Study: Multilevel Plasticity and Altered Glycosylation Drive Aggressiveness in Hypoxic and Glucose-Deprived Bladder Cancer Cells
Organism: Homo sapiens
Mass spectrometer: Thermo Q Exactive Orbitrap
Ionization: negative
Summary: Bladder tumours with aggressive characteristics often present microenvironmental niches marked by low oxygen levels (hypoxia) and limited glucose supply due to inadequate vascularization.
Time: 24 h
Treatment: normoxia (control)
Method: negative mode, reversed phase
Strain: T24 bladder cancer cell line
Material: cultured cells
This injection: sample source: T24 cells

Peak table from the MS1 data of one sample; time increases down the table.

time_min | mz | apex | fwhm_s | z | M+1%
0.33 | 124.890 | 2.5e5 | 40 | - | -
0.33 | 191.932 | 2.3e5 | 39 | - | -
0.33 | 250.859 | 1.5e5 | 37 | - | -
0.33 | 205.923 | 1.3e5 | 39 | - | -
0.33 | 341.867 | 1.2e5 | 38 | - | -
0.33 | 234.917 | 1.0e5 | 35 | - | -
0.33 | 316.815 | 8.8e4 | 36 | - | -
0.33 | 208.098 | 6.3e4 | 16 | - | -
0.33 | 212.958 | 6.2e4 | 34 | - | -
0.33 | 246.865 | 6.0e4 | 39 | - | -
0.33 | 376.814 | 5.5e4 | 18 | - | -
0.33 | 92.919 | 5.4e4 | 35 | - | -
0.33 | 271.888 | 5.1e4 | 20 | - | -
0.35 | 104.927 | 5.3e5 | 42 | - | -
0.35 | 226.918 | 4.4e5 | 39 | - | -
0.35 | 194.905 | 3.1e5 | 39 | - | -
0.35 | 170.884 | 2.7e5 | 39 | - | -
0.35 | 138.906 | 2.3e5 | 39 | - | -
0.35 | 213.883 | 2.1e5 | 38 | - | -
0.35 | 321.890 | 1.2e5 | 36 | - | -
0.35 | 354.868 | 9.8e4 | 35 | - | -
0.35 | 387.842 | 7.3e4 | 9 | - | -
0.35 | 502.763 | 6.0e4 | 7 | - | -
0.35 | 237.888 | 5.9e4 | 13 | - | -
0.35 | 115.920 | 5.4e4 | 13 | - | -
0.35 | 467.836 | 5.3e4 | 16 | - | -
0.37 | 267.911 | 5.6e5 | 36 | - | -
0.37 | 155.897 | 2.8e5 | 39 | - | -
0.37 | 326.831 | 1.6e5 | 36 | - | -
0.37 | 353.850 | 1.3e5 | 36 | - | -
0.37 | 367.787 | 9.6e4 | 35 | - | -
0.37 | 436.818 | 8.7e4 | 30 | - | -
0.37 | 505.802 | 7.9e4 | 36 | - | -
0.37 | 452.791 | 7.5e4 | 36 | - | -
0.39 | 324.859 | 4.2e5 | 40 | 1 | 21
0.39 | 300.891 | 2.7e5 | 36 | - | -
0.39 | 313.814 | 1.6e5 | 39 | - | -
0.39 | 343.846 | 1.3e5 | 38 | - | -
0.39 | 294.880 | 6.6e4 | 9 | - | -
0.39 | 469.799 | 6.3e4 | 12 | - | -
